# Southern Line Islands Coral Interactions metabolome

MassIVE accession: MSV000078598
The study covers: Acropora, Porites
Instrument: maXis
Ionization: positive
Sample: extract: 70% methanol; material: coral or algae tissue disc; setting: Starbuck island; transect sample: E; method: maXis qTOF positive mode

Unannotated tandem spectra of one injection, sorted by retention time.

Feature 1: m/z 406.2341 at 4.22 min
102.0693:100 130.9349:68 133.0850:98 180.0823:76 205.0909:70 227.1336:71 272.9732:79 327.8707:71 339.0501:85 367.2004:68

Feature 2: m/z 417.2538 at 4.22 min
102.0684:58 122.0604:52 133.0905:100 146.0943:55 166.0892:57 233.1147:55 301.8822:53 315.1980:54 340.8409:57 351.8117:63

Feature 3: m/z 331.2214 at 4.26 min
130.9375:48 172.1121:41 188.8924:42 213.0773:42 223.0580:40 253.9011:46 269.9242:100 288.9086:39 310.8884:41 329.1959:79

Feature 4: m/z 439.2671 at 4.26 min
117.0534:31 130.8760:35 133.0852:100 225.1138:32 238.0948:32 258.1207:33 395.2480:31 403.2159:31 413.8279:31 437.2083:52

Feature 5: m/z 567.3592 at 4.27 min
191.1037:96 211.1381:84 266.1930:80 397.3543:100 426.3760:78 454.7977:75 456.7990:73 468.9040:98 484.8460:92 548.3992:73

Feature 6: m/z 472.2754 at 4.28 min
102.0685:100 124.0765:90 184.0788:76 212.9783:81 231.0622:87 391.3226:86 413.7465:79 419.8293:76 459.4398:92 470.3046:98

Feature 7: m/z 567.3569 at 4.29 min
194.0976:73 260.1196:72 283.0284:67 352.8432:75 415.8016:78 423.1514:70 426.0674:85 490.7976:77 499.2245:65 514.8608:100

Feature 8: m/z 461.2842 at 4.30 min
133.0869:90 157.0858:81 165.0905:84 166.0912:79 178.1168:79 357.0392:100 367.0841:81 371.8417:75 398.8788:71 458.2545:71

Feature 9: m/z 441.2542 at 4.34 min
130.0468:100 208.0404:35 216.9412:37 226.1211:35 231.2226:37 234.8809:38 322.2230:47 345.0173:37 391.1888:42 424.2043:35

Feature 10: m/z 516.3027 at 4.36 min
144.0745:100 166.0886:54 177.1106:35 188.1016:39 210.1184:34 230.0952:34 346.2126:32 415.8993:38 447.1977:32 514.7935:35

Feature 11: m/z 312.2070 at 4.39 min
128.0655:36 159.0659:100 186.0924:30 188.0563:34 250.1285:42 252.1408:31 256.0973:31 260.9238:32 271.9062:40 292.8803:34

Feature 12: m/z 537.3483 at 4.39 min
134.9890:79 144.0785:82 175.0937:66 191.1147:94 326.9710:90 359.0017:89 385.2206:77 390.6540:100 466.8074:81 535.3051:73

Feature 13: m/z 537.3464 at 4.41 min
134.9858:82 223.0908:74 345.9870:77 406.0987:79 409.8374:75 450.9138:72 490.2428:75 532.8734:72 535.2559:100 535.8225:100

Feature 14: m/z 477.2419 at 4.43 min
130.0514:88 179.0932:78 197.1433:33 207.8971:37 261.1278:45 346.2348:100 347.2357:53 354.4157:37 364.4452:34 475.2813:42

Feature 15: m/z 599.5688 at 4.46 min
146.1115:59 376.2379:53 380.9548:57 415.8426:59 433.8637:57 460.3920:100 460.4219:62 464.8742:54 559.9437:52 566.4952:64

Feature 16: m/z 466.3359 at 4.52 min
158.0780:51 213.1614:40 227.1794:65 229.1595:42 255.1775:45 319.2392:51 337.2531:72 338.2565:46 412.2837:100 432.2856:53

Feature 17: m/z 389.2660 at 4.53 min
127.0405:78 149.0263:100 186.1071:62 225.1615:67 239.1216:66 260.9294:76 269.1627:59 320.9526:63 333.8738:61 337.9814:59

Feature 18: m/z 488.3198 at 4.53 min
144.0689:58 228.1356:64 245.9406:58 328.1869:86 332.0362:70 350.8685:63 427.2620:58 467.1686:70 472.2673:100 486.2775:75

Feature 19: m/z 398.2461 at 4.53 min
118.8561:43 178.0531:40 190.0348:43 192.1395:41 231.0875:100 244.1660:40 264.0734:40 304.0966:41 325.8742:47 366.2067:43

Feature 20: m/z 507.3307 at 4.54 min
130.0507:100 137.1402:66 177.0374:65 178.1142:71 178.1355:71 198.0525:67 256.2788:81 263.1783:65 314.2100:66 336.1361:92

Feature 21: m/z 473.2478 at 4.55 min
288.1116:51 289.1119:60 314.2136:66 315.1416:100 344.2197:59 346.2371:45 354.2561:52 425.2468:56 441.1870:47 458.2850:57

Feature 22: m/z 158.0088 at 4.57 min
97.9566:29 106.9599:29 106.9949:27 124.9734:100 133.9772:44 134.0026:46 134.9396:23 152.0654:39 153.9562:44 154.9753:25

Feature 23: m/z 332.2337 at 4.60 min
96.0628:47 119.0167:50 133.0732:45 134.0439:41 147.0439:44 150.0909:40 162.0861:100 180.1012:47 265.9396:39 314.2094:65

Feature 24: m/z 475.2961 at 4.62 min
130.0495:45 135.0549:36 170.0629:36 287.0875:39 315.2122:41 346.2367:100 351.0208:37 422.2794:43 442.1732:40 458.2498:48

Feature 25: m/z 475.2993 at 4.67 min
194.1200:20 296.2014:24 314.2085:51 315.2097:24 328.2200:21 346.2369:100 347.2372:20 427.2289:17 441.2975:18 458.2563:21

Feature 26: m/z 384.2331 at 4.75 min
136.1072:24 178.1168:26 199.1097:24 217.0721:80 229.0757:27 231.0892:100 232.0877:45 233.0956:41 350.2646:27 366.2075:36

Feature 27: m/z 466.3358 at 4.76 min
183.1149:28 199.1504:35 209.1310:36 211.1453:33 227.1402:42 227.1766:44 319.2408:48 337.2529:100 412.2843:97 413.2861:24

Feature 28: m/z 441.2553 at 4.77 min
74.9267:28 126.1267:27 130.0470:62 262.1150:30 266.1869:33 267.1949:36 312.1935:100 313.1934:27 355.1656:38 441.2546:27

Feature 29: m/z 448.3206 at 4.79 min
188.0695:71 199.1488:72 208.0774:74 216.9702:69 256.1254:71 318.1909:75 318.2264:83 319.2407:100 346.9197:71 396.3661:81

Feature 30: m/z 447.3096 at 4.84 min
101.0555:52 130.0515:79 141.0034:49 203.1233:48 238.0576:48 245.1980:62 318.2078:100 385.2161:48 392.3546:50 422.1241:54

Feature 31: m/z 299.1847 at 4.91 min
104.9092:39 105.0662:37 112.0897:53 140.0804:100 141.0857:57 148.1223:36 175.1015:45 175.1252:36 215.9251:36 286.1452:37

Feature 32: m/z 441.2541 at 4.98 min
130.0499:100 186.1017:24 226.1202:32 266.1904:55 267.1943:28 312.1962:57 313.1999:25 327.1712:28 355.1573:35 424.2076:75

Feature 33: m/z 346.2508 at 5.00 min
161.0834:36 162.0885:26 179.0935:100 180.1003:40 198.1289:26 227.1300:26 296.2003:52 298.2114:29 328.2247:75 329.2285:33

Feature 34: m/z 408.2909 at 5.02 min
107.0525:37 121.1082:47 123.0456:35 148.0377:37 148.0789:37 170.1074:43 228.1751:100 258.1826:42 260.9102:40 344.2195:36

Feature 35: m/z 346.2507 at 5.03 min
132.0797:20 161.0805:24 162.0897:21 179.0938:100 180.1022:20 200.1033:18 296.1991:21 297.2032:20 328.2252:42 329.2316:28

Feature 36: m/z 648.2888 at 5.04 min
266.1735:23 333.1751:25 334.1707:23 337.1793:73 420.1397:29 493.7480:23 545.4667:27 568.3023:100 569.3046:91 627.4376:22

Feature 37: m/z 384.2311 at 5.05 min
194.9110:20 217.0746:100 218.0779:38 231.0864:40 232.0893:45 244.1304:31 324.1894:26 352.1900:38 354.2028:23 366.2030:36

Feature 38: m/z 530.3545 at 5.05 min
127.0763:20 236.1517:42 247.0968:23 257.0822:19 342.2023:25 372.1129:21 392.3352:19 433.0720:26 512.3140:100 513.3220:56

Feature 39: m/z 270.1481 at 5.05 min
83.0559:50 154.0770:47 168.8635:50 172.0545:52 211.0850:100 224.8390:52 249.8860:47 252.9092:47 254.0563:48 258.0789:57

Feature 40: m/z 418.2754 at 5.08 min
233.1119:34 242.1130:29 251.1143:76 279.1707:27 300.1972:32 316.9675:30 348.1815:28 386.2332:36 400.2449:100 401.2563:30

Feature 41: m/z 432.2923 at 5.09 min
186.1068:30 195.0582:28 233.1073:30 237.1158:29 265.1261:28 295.6830:28 333.1865:38 368.2210:47 400.2453:100 401.2488:39

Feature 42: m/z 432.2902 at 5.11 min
111.0826:32 218.1977:36 233.0983:44 234.1098:35 278.1608:41 285.9793:33 368.2185:100 374.1868:85 400.2460:85 401.2502:59

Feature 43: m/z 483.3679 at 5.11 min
130.0493:50 145.0236:26 149.0928:32 210.1414:29 213.1614:28 225.1136:26 306.1233:26 337.2554:36 369.2004:26 412.2845:100

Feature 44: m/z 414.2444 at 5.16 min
158.0819:63 201.1793:57 228.1707:100 247.0766:67 261.1993:68 262.1402:65 286.1096:66 300.1163:58 326.2082:57 354.2061:62

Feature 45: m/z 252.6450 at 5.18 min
107.0868:100 123.1205:84 133.0983:53 159.1219:63 168.1270:40 186.1095:43 191.1033:44 204.1202:44 231.1377:41 244.1302:44

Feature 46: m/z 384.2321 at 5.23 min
158.0595:30 217.0744:100 218.0757:55 231.0906:76 256.1019:40 298.1350:31 311.1517:27 352.1947:25 354.2071:57 366.2050:32

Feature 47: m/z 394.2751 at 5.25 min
111.1204:23 158.0627:34 162.0512:27 180.0649:33 212.0887:65 231.0891:100 332.2572:24 344.2096:32 362.2353:23 366.2072:37

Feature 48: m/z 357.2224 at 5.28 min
109.0988:14 159.0698:18 216.1013:13 228.1001:15 256.1322:100 257.1324:30 296.2015:15 324.1949:13 328.2250:52 355.1852:18

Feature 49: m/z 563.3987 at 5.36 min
158.0952:22 184.0719:33 225.1136:20 236.1453:40 250.1749:100 251.1809:28 252.1352:19 337.1790:31 362.1116:21 534.3346:21

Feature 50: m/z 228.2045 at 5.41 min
97.9721:39 109.1039:39 127.0336:47 138.9601:54 152.9524:39 156.0820:42 165.0674:40 171.1045:100 182.0267:42 211.1118:37

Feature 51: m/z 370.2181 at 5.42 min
134.9440:32 203.0893:57 204.0548:30 217.0723:100 242.1378:32 292.9650:32 324.1909:54 337.1419:76 337.1702:42 338.1457:64

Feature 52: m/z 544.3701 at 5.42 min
184.0841:25 208.1149:25 236.1478:78 237.8458:32 353.1450:25 445.1541:25 512.3228:100 513.3218:44 542.3123:40 542.8195:28

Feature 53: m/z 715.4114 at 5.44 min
337.1750:94 339.1820:44 367.1842:56 369.1636:83 369.2030:100 370.1653:46 371.1737:56 399.2140:48 401.1953:67 402.1978:41

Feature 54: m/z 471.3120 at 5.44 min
122.0561:41 140.1492:41 192.1062:41 194.0809:54 226.0222:39 236.1507:100 286.1475:44 371.1434:60 425.3116:43 469.3361:53

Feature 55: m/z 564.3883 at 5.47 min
184.0701:29 236.1486:27 250.1776:100 251.1756:39 337.1716:69 422.9750:25 479.2562:34 479.3373:26 548.3911:34 561.3580:34

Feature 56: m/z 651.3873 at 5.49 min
181.1283:9 321.1769:9 337.1765:100 338.1825:38 339.1971:17 340.0920:9 381.7006:9 470.2058:10 519.7089:10 649.3411:34

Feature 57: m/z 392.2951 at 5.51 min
118.0626:100 129.0676:48 144.0890:50 145.1007:69 149.0265:50 197.1405:46 216.1330:43 311.2149:54 330.9058:65 357.8713:52

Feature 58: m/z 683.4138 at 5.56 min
146.1158:16 337.1427:39 337.1745:100 338.1811:49 342.8903:17 355.1920:20 367.1888:40 369.1610:27 369.2007:66 370.1991:41

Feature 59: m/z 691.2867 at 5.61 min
152.1486:55 239.0692:56 310.1341:55 310.1727:58 326.6865:61 369.2021:100 374.1597:53 375.3195:55 492.7000:58 674.2408:71

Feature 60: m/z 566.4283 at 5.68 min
105.1133:66 114.1026:74 254.1071:92 261.0997:65 306.1442:68 337.1726:68 509.2688:73 548.3954:100 549.3884:91 563.3693:72
